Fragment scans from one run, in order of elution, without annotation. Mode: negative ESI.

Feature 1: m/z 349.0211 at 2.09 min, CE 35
| M/Z | relative abundance |
| :-: | :-: |
| 157.0141 | 59 |
| 165.0192 | 999 |
| 190.0143 | 78 |
| 206.0095 | 48 |
| 266.0208 | 106 |
| 293.0318 | 127 |
| 294.0155 | 235 |
| 321.0260 | 104 |
| 349.0201 | 269 |

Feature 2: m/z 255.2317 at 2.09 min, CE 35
| M/Z | relative abundance |
| :-: | :-: |
| 184.0255 | 6 |
| 190.0141 | 11 |
| 229.0255 | 7 |
| 255.2318 | 999 |

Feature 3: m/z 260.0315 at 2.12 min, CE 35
| M/Z | relative abundance |
| :-: | :-: |
| 190.0144 | 999 |
| 206.0096 | 48 |
| 217.0255 | 387 |

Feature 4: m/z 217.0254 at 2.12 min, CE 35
| M/Z | relative abundance |
| :-: | :-: |
| 190.0144 | 999 |
| 191.0181 | 21 |
| 217.0255 | 237 |

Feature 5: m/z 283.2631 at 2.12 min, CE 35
| M/Z | relative abundance |
| :-: | :-: |
| 190.0142 | 11 |
| 228.0295 | 5 |
| 229.0255 | 7 |
| 256.0368 | 39 |
| 283.2629 | 999 |

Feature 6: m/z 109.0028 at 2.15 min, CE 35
| M/Z | relative abundance |
| :-: | :-: |
| 64.0051 | 36 |
| 65.0130 | 569 |
| 65.9970 | 999 |
| 67.0003 | 21 |
| 81.9919 | 73 |
| 109.0028 | 204 |

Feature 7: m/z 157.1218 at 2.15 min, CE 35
| M/Z | relative abundance |
| :-: | :-: |
| 102.0082 | 467 |
| 113.0592 | 55 |
| 113.0955 | 22 |
| 130.0031 | 136 |
| 139.0749 | 11 |
| 157.1219 | 999 |

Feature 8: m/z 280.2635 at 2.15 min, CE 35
| M/Z | relative abundance |
| :-: | :-: |
| 58.0284 | 564 |
| 70.0280 | 15 |
| 165.0198 | 12 |
| 166.2070 | 12 |
| 182.0092 | 14 |
| 185.0092 | 49 |
| 190.0148 | 58 |
| 198.0411 | 15 |
| 202.0146 | 40 |
| 204.0173 | 12 |
| 206.0086 | 11 |
| 209.0229 | 11 |
| 210.0054 | 13 |
| 211.0238 | 17 |
| 217.0259 | 54 |
| 218.0092 | 49 |
| 237.0035 | 23 |
| 237.0243 | 17 |
| 253.0097 | 21 |
| 257.2101 | 12 |
| 263.2367 | 23 |
| 280.2631 | 999 |

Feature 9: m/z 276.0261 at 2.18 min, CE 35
| M/Z | relative abundance |
| :-: | :-: |
| 102.0080 | 38 |
| 178.0146 | 43 |
| 180.0300 | 88 |
| 181.0142 | 25 |
| 190.0143 | 215 |
| 194.0097 | 37 |
| 205.0256 | 189 |
| 206.0094 | 999 |
| 233.0205 | 25 |
| 240.0149 | 26 |
| 249.0160 | 42 |
| 276.0272 | 101 |

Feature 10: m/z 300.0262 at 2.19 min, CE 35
| M/Z | relative abundance |
| :-: | :-: |
| 65.9970 | 60 |
| 93.0080 | 58 |
| 164.0103 | 23 |
| 165.0193 | 619 |
| 179.0222 | 28 |
| 180.0301 | 206 |
| 181.0145 | 50 |
| 190.0145 | 999 |
| 202.0142 | 63 |
| 205.0262 | 72 |
| 206.0095 | 723 |
| 207.0170 | 178 |
| 217.0254 | 78 |
| 218.0092 | 35 |
| 229.0257 | 76 |
| 245.0207 | 188 |
| 256.0364 | 37 |
| 272.0312 | 143 |
| 273.0154 | 516 |
| 282.0163 | 28 |
| 283.9936 | 30 |
| 300.0260 | 541 |

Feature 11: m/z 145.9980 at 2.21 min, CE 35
| M/Z | relative abundance |
| :-: | :-: |
| 65.9970 | 999 |
| 67.0003 | 31 |
| 102.0082 | 84 |
| 145.9980 | 444 |

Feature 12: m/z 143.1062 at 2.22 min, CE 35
| M/Z | relative abundance |
| :-: | :-: |
| 57.0331 | 9 |
| 58.0284 | 9 |
| 59.0124 | 28 |
| 65.9970 | 9 |
| 71.0122 | 10 |
| 71.0487 | 28 |
| 73.0281 | 50 |
| 83.0487 | 46 |
| 89.0130 | 67 |
| 97.0645 | 28 |
| 99.0437 | 175 |
| 99.0800 | 97 |
| 100.0025 | 96 |
| 100.0469 | 7 |
| 100.0751 | 17 |
| 113.0225 | 8 |
| 115.0383 | 20 |
| 116.0236 | 23 |
| 117.0079 | 14 |
| 117.0185 | 13 |
| 125.0593 | 60 |
| 143.1061 | 999 |

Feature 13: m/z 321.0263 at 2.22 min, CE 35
| M/Z | relative abundance |
| :-: | :-: |
| 165.0192 | 999 |
| 166.0229 | 21 |
| 190.0143 | 88 |
| 266.0207 | 128 |
| 293.0319 | 119 |
| 294.0350 | 25 |

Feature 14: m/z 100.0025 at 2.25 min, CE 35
| M/Z | relative abundance |
| :-: | :-: |
| 60.0077 | 22 |
| 72.9916 | 999 |
| 82.0283 | 25 |
| 100.0025 | 705 |

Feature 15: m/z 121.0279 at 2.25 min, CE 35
| M/Z | relative abundance |
| :-: | :-: |
| 65.9970 | 624 |
| 79.9558 | 20 |
| 93.0332 | 56 |
| 94.0284 | 85 |
| 94.9913 | 17 |
| 121.0281 | 999 |

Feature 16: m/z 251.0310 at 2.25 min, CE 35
| M/Z | relative abundance |
| :-: | :-: |
| 126.0082 | 42 |
| 153.0190 | 103 |
| 165.0192 | 62 |
| 179.0220 | 22 |
| 180.0040 | 33 |
| 180.0301 | 999 |
| 181.0069 | 33 |
| 181.0334 | 51 |
| 206.0095 | 417 |
| 207.0408 | 21 |
| 208.0255 | 74 |
| 251.0314 | 112 |

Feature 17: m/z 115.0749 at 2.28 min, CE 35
| M/Z | relative abundance |
| :-: | :-: |
| 59.0124 | 51 |
| 71.0121 | 11 |
| 71.0487 | 290 |
| 71.9925 | 7 |
| 72.0440 | 7 |
| 73.0392 | 14 |
| 74.0231 | 18 |
| 87.0549 | 12 |
| 89.0127 | 19 |
| 96.9755 | 6 |
| 97.0280 | 24 |
| 98.0229 | 11 |
| 115.0748 | 999 |

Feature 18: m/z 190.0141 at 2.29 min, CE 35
| M/Z | relative abundance |
| :-: | :-: |
| 65.9970 | 11 |
| 114.0080 | 18 |
| 120.0191 | 6 |
| 136.0136 | 7 |
| 136.9979 | 13 |
| 164.0091 | 7 |
| 190.0144 | 999 |

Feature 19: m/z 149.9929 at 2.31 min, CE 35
| M/Z | relative abundance |
| :-: | :-: |
| 65.9970 | 23 |
| 79.9290 | 18 |
| 97.9865 | 41 |
| 106.0031 | 822 |
| 109.0030 | 20 |
| 121.9981 | 161 |
| 149.9929 | 999 |

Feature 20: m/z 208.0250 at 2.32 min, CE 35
| M/Z | relative abundance |
| :-: | :-: |
| 114.0078 | 9 |
| 126.0083 | 65 |
| 153.0191 | 208 |
| 165.0190 | 47 |
| 179.0223 | 302 |
| 180.0301 | 195 |
| 181.0141 | 33 |
| 181.0318 | 7 |
| 190.0144 | 9 |
| 206.0096 | 31 |
| 208.0251 | 999 |

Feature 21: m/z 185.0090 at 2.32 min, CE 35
| M/Z | relative abundance |
| :-: | :-: |
| 60.9915 | 13 |
| 65.0130 | 334 |
| 65.9970 | 258 |
| 89.0127 | 15 |
| 90.0080 | 15 |
| 97.0643 | 13 |
| 102.0083 | 268 |
| 114.0082 | 220 |
| 115.0117 | 11 |
| 118.0029 | 16 |
| 123.0797 | 11 |
| 130.0030 | 81 |
| 135.9435 | 93 |
| 140.0109 | 10 |
| 141.0191 | 94 |
| 141.0904 | 67 |
| 141.1269 | 15 |
| 142.0032 | 122 |
| 142.0219 | 16 |
| 157.0139 | 43 |
| 157.9982 | 256 |
| 185.0090 | 999 |

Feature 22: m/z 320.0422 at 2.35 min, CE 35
| M/Z | relative abundance |
| :-: | :-: |
| 112.9975 | 10 |
| 140.0234 | 8 |
| 141.0192 | 12 |
| 165.0192 | 238 |
| 180.0176 | 10 |
| 180.0309 | 6 |
| 190.0142 | 137 |
| 222.0047 | 13 |
| 228.0168 | 6 |
| 241.0247 | 6 |
| 255.0287 | 11 |
| 266.0213 | 46 |
| 268.0392 | 5 |
| 279.0296 | 28 |
| 293.0071 | 12 |
| 293.0323 | 202 |
| 294.0380 | 7 |
| 304.0240 | 79 |
| 320.0425 | 999 |

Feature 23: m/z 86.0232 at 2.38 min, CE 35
| M/Z | relative abundance |
| :-: | :-: |
| 59.0123 | 22 |
| 86.0232 | 999 |

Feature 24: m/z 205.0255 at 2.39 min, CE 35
| M/Z | relative abundance |
| :-: | :-: |
| 65.9971 | 25 |
| 89.0130 | 28 |
| 89.9970 | 43 |
| 90.0082 | 61 |
| 90.0162 | 26 |
| 102.0082 | 533 |
| 117.0080 | 38 |
| 126.0082 | 20 |
| 133.9980 | 195 |
| 135.0183 | 21 |
| 136.0134 | 24 |
| 149.9926 | 146 |
| 161.0179 | 35 |
| 161.9926 | 18 |
| 166.0528 | 83 |
| 177.9883 | 36 |
| 178.0144 | 784 |
| 179.0181 | 27 |
| 205.0253 | 999 |

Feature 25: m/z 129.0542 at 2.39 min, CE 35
| M/Z | relative abundance |
| :-: | :-: |
| 57.0331 | 126 |
| 58.0285 | 28 |
| 59.0124 | 402 |
| 65.9971 | 176 |
| 70.0283 | 21 |
| 71.0123 | 59 |
| 73.0278 | 49 |
| 77.0132 | 19 |
| 83.0487 | 199 |
| 85.0278 | 69 |
| 85.0644 | 399 |
| 86.0231 | 21 |
| 86.0594 | 44 |
| 87.0549 | 28 |
| 88.0388 | 145 |
| 100.0024 | 24 |
| 100.9867 | 27 |
| 101.0703 | 45 |
| 102.0081 | 44 |
| 111.0436 | 342 |
| 112.0387 | 44 |
| 129.0542 | 999 |

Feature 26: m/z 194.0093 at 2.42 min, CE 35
| M/Z | relative abundance |
| :-: | :-: |
| 65.9970 | 999 |
| 102.0082 | 433 |
| 118.0035 | 23 |
| 142.0028 | 33 |
| 164.0110 | 27 |
| 166.0143 | 27 |
| 194.0093 | 684 |

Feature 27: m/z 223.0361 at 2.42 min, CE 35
| M/Z | relative abundance |
| :-: | :-: |
| 126.0083 | 68 |
| 153.0190 | 367 |
| 168.0301 | 56 |
| 179.0219 | 31 |
| 180.0300 | 999 |
| 196.0252 | 30 |
| 206.0094 | 296 |
| 223.0363 | 215 |

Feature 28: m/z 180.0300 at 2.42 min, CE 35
| M/Z | relative abundance |
| :-: | :-: |
| 65.0131 | 17 |
| 65.9970 | 12 |
| 66.0164 | 12 |
| 67.0003 | 9 |
| 102.0082 | 8 |
| 109.0027 | 11 |
| 110.0062 | 13 |
| 126.0082 | 83 |
| 136.0136 | 8 |
| 137.0172 | 11 |
| 153.0192 | 24 |
| 180.0300 | 999 |

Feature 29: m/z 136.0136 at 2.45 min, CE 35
| M/Z | relative abundance |
| :-: | :-: |
| 65.0130 | 902 |
| 65.9970 | 999 |
| 93.0080 | 64 |
| 109.0028 | 146 |
| 109.9404 | 296 |
| 136.0136 | 429 |

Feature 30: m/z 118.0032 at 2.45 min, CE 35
| M/Z | relative abundance |
| :-: | :-: |
| 65.9971 | 79 |
| 97.9387 | 7 |
| 107.9981 | 6 |
| 118.0032 | 999 |

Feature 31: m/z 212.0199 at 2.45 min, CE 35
| M/Z | relative abundance |
| :-: | :-: |
| 65.0130 | 23 |
| 65.9969 | 43 |
| 88.0051 | 51 |
| 114.0081 | 60 |
| 115.0164 | 23 |
| 118.0032 | 43 |
| 139.0159 | 223 |
| 142.0032 | 35 |
| 145.0142 | 27 |
| 169.0141 | 68 |
| 185.0090 | 999 |
| 212.0201 | 452 |

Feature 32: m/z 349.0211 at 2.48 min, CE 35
| M/Z | relative abundance |
| :-: | :-: |
| 157.0140 | 60 |
| 165.0191 | 999 |
| 190.0142 | 77 |
| 206.0097 | 42 |
| 266.0209 | 119 |
| 293.0318 | 132 |
| 294.0153 | 224 |
| 321.0262 | 108 |
| 349.0197 | 279 |

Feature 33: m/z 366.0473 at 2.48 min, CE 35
| M/Z | relative abundance |
| :-: | :-: |
| 153.0192 | 32 |
| 165.0191 | 53 |
| 179.0219 | 38 |
| 180.0301 | 999 |
| 185.0092 | 35 |
| 190.0141 | 100 |
| 205.0253 | 193 |
| 206.0094 | 75 |
| 246.0526 | 72 |
| 268.0370 | 40 |
| 278.0211 | 45 |
| 280.0362 | 31 |
| 295.0473 | 767 |
| 305.0316 | 50 |
| 306.0154 | 28 |
| 321.0264 | 73 |
| 322.0583 | 260 |
| 323.0423 | 274 |
| 324.0251 | 35 |
| 339.0367 | 40 |
| 349.0215 | 243 |
| 366.0479 | 927 |

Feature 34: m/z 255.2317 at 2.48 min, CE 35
| M/Z | relative abundance |
| :-: | :-: |
| 184.0250 | 6 |
| 255.2318 | 999 |

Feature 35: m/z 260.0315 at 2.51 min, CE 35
| M/Z | relative abundance |
| :-: | :-: |
| 190.0143 | 999 |
| 206.0095 | 36 |
| 217.0254 | 385 |
| 260.0316 | 22 |

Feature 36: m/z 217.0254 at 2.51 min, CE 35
| M/Z | relative abundance |
| :-: | :-: |
| 190.0144 | 999 |
| 191.0179 | 21 |
| 217.0255 | 225 |

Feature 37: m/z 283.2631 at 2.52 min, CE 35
| M/Z | relative abundance |
| :-: | :-: |
| 190.0142 | 13 |
| 229.0257 | 5 |
| 256.0365 | 42 |
| 283.2630 | 999 |

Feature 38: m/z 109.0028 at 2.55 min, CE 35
| M/Z | relative abundance |
| :-: | :-: |
| 64.0052 | 31 |
| 65.0130 | 560 |
| 65.9970 | 999 |
| 81.9919 | 68 |
| 109.0027 | 116 |

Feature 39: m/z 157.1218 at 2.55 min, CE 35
| M/Z | relative abundance |
| :-: | :-: |
| 102.0082 | 583 |
| 113.0592 | 51 |
| 113.0958 | 27 |
| 130.0032 | 153 |
| 139.0747 | 14 |
| 157.1219 | 999 |

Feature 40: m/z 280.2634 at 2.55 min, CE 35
| M/Z | relative abundance |
| :-: | :-: |
| 58.0284 | 613 |
| 65.0129 | 15 |
| 65.9968 | 13 |
| 70.0282 | 17 |
| 182.0103 | 16 |
| 185.0090 | 79 |
| 190.0145 | 68 |
| 198.0413 | 17 |
| 199.0254 | 20 |
| 202.0140 | 16 |
| 206.0098 | 15 |
| 209.0084 | 16 |
| 210.0035 | 14 |
| 211.0248 | 24 |
| 217.0253 | 58 |
| 218.0105 | 41 |
| 263.2364 | 30 |
| 280.2637 | 999 |

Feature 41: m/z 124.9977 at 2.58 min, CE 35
| M/Z | relative abundance |
| :-: | :-: |
| 81.0079 | 11 |
| 124.9978 | 999 |

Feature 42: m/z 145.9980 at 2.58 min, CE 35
| M/Z | relative abundance |
| :-: | :-: |
| 65.9970 | 999 |
| 67.0004 | 39 |
| 102.0083 | 92 |
| 145.9981 | 451 |

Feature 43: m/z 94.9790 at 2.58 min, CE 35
| M/Z | relative abundance |
| :-: | :-: |
| 76.9685 | 999 |
| 94.9791 | 837 |

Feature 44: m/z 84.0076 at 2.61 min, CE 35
| M/Z | relative abundance |
| :-: | :-: |
| 65.1890 | 246 |
| 84.0075 | 999 |

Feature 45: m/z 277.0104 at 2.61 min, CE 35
| M/Z | relative abundance |
| :-: | :-: |
| 79.9558 | 25 |
| 102.0079 | 22 |
| 178.0144 | 26 |
| 190.0144 | 49 |
| 206.0095 | 999 |
| 207.0129 | 69 |
| 277.0097 | 139 |

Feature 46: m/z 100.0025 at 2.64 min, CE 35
| M/Z | relative abundance |
| :-: | :-: |
| 60.0077 | 27 |
| 72.9916 | 999 |
| 82.0283 | 30 |
| 100.0025 | 759 |

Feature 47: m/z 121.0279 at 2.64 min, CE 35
| M/Z | relative abundance |
| :-: | :-: |
| 65.9970 | 598 |
| 67.0002 | 17 |
| 79.9557 | 25 |
| 93.0331 | 35 |
| 94.0285 | 72 |
| 121.0280 | 999 |

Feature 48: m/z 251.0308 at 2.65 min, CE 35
| M/Z | relative abundance |
| :-: | :-: |
| 126.0081 | 40 |
| 153.0190 | 104 |
| 165.0192 | 57 |
| 179.0223 | 23 |
| 180.0039 | 28 |
| 180.0300 | 999 |
| 181.0068 | 36 |
| 181.0335 | 55 |
| 206.0094 | 420 |
| 208.0252 | 70 |
| 251.0314 | 108 |

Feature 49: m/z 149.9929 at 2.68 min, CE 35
| M/Z | relative abundance |
| :-: | :-: |
| 65.9970 | 20 |
| 97.9869 | 39 |
| 106.0031 | 737 |
| 107.0065 | 18 |
| 121.9981 | 146 |
| 149.9929 | 999 |

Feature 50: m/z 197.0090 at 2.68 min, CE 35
| M/Z | relative abundance |
| :-: | :-: |
| 65.9970 | 264 |
| 102.0082 | 999 |
| 106.0031 | 23 |
| 111.0184 | 110 |
| 114.0084 | 66 |
| 118.0032 | 50 |
| 126.0082 | 503 |
| 141.0186 | 29 |
| 142.0034 | 54 |
| 153.0195 | 50 |
| 154.0250 | 39 |
| 156.0059 | 20 |
| 169.0142 | 270 |
| 169.9977 | 182 |
| 170.0106 | 29 |
| 170.0196 | 22 |
| 190.0145 | 26 |
| 197.0089 | 937 |

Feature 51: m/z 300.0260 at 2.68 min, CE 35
| M/Z | relative abundance |
| :-: | :-: |
| 65.9971 | 56 |
| 93.0080 | 55 |
| 165.0193 | 496 |
| 179.0220 | 46 |
| 180.0302 | 231 |
| 181.0133 | 43 |
| 190.0144 | 999 |
| 191.0166 | 20 |
| 202.0149 | 67 |
| 205.0255 | 80 |
| 206.0094 | 619 |
| 207.0171 | 140 |
| 208.0250 | 25 |
| 217.0253 | 72 |
| 218.0091 | 33 |
| 229.0259 | 73 |
| 245.0207 | 138 |
| 256.0356 | 26 |
| 257.0194 | 27 |
| 272.0316 | 97 |
| 273.0155 | 493 |
| 300.0260 | 492 |

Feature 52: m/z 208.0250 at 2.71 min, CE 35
| M/Z | relative abundance |
| :-: | :-: |
| 126.0084 | 60 |
| 153.0190 | 200 |
| 165.0191 | 46 |
| 179.0222 | 287 |
| 180.0301 | 195 |
| 181.0140 | 31 |
| 181.0301 | 6 |
| 190.0141 | 11 |
| 206.0093 | 32 |
| 208.0251 | 999 |

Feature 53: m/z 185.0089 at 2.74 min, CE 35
| M/Z | relative abundance |
| :-: | :-: |
| 60.9917 | 10 |
| 65.0130 | 358 |
| 65.9970 | 269 |
| 87.0073 | 11 |
| 89.0128 | 14 |
| 90.0081 | 20 |
| 97.0642 | 17 |
| 102.0082 | 313 |
| 114.0082 | 207 |
| 115.0117 | 11 |
| 118.0028 | 19 |
| 123.0802 | 9 |
| 130.0031 | 94 |
| 135.9435 | 74 |
| 140.0110 | 10 |
| 141.0191 | 90 |
| 141.0905 | 64 |
| 142.0031 | 111 |
| 142.0222 | 16 |
| 157.0138 | 34 |
| 157.9981 | 299 |
| 185.0090 | 999 |

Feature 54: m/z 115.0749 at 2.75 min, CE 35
| M/Z | relative abundance |
| :-: | :-: |
| 59.0124 | 84 |
| 69.0331 | 17 |
| 71.0125 | 30 |
| 71.0487 | 499 |
| 72.0439 | 27 |
| 72.0520 | 11 |
| 73.0393 | 18 |
| 74.0231 | 23 |
| 87.0549 | 23 |
| 89.0132 | 50 |
| 97.0280 | 64 |
| 97.0389 | 13 |
| 98.0232 | 27 |
| 115.0749 | 999 |

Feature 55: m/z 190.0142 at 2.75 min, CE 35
| M/Z | relative abundance |
| :-: | :-: |
| 65.9970 | 14 |
| 114.0081 | 18 |
| 121.0028 | 5 |
| 136.9978 | 15 |
| 164.0089 | 6 |
| 190.0145 | 999 |

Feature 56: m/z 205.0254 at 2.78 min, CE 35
| M/Z | relative abundance |
| :-: | :-: |
| 65.9969 | 15 |
| 89.0129 | 18 |
| 89.9969 | 42 |
| 90.0082 | 79 |
| 90.0163 | 27 |
| 102.0082 | 541 |
| 117.0081 | 32 |
| 126.0082 | 23 |
| 133.9980 | 187 |
| 135.0183 | 21 |
| 136.0134 | 19 |
| 149.9928 | 153 |
| 161.0171 | 33 |
| 161.9930 | 20 |
| 166.0529 | 69 |
| 177.9883 | 32 |
| 178.0144 | 744 |
| 179.0181 | 20 |
| 205.0254 | 999 |

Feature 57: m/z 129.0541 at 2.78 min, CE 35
| M/Z | relative abundance |
| :-: | :-: |
| 57.0331 | 135 |
| 58.0283 | 23 |
| 59.0124 | 420 |
| 65.9971 | 194 |
| 71.0122 | 36 |
| 72.9915 | 22 |
| 73.0280 | 37 |
| 81.0327 | 34 |
| 83.0487 | 181 |
| 84.9418 | 23 |
| 85.0278 | 58 |
| 85.0643 | 332 |
| 86.0232 | 33 |
| 86.0595 | 44 |
| 87.0548 | 59 |
| 88.0388 | 150 |
| 100.0028 | 28 |
| 101.0705 | 69 |
| 102.0079 | 53 |
| 111.0435 | 322 |
| 112.0387 | 54 |
| 129.0542 | 999 |

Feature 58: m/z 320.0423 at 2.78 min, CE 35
| M/Z | relative abundance |
| :-: | :-: |
| 112.9974 | 11 |
| 140.0235 | 7 |
| 141.0187 | 9 |
| 165.0191 | 270 |
| 180.0171 | 15 |
| 180.0312 | 6 |
| 190.0143 | 125 |
| 203.0225 | 6 |
| 222.0051 | 18 |
| 241.0264 | 8 |
| 255.0299 | 16 |
| 260.0327 | 5 |
| 266.0210 | 40 |
| 279.0287 | 22 |
| 293.0062 | 12 |
| 293.0320 | 219 |
| 304.0241 | 99 |
| 320.0424 | 999 |

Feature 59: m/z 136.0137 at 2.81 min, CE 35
| M/Z | relative abundance |
| :-: | :-: |
| 65.0130 | 850 |
| 65.9970 | 999 |
| 67.0005 | 21 |
| 93.0078 | 48 |
| 109.0028 | 155 |
| 109.9404 | 304 |
| 136.0137 | 432 |

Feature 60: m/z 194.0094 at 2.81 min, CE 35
| M/Z | relative abundance |
| :-: | :-: |
| 65.9970 | 999 |
| 102.0082 | 472 |
| 118.0031 | 26 |
| 128.0114 | 20 |
| 142.0030 | 29 |
| 164.0114 | 32 |
| 166.0142 | 25 |
| 194.0093 | 662 |

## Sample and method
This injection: a blank or control run
Accession: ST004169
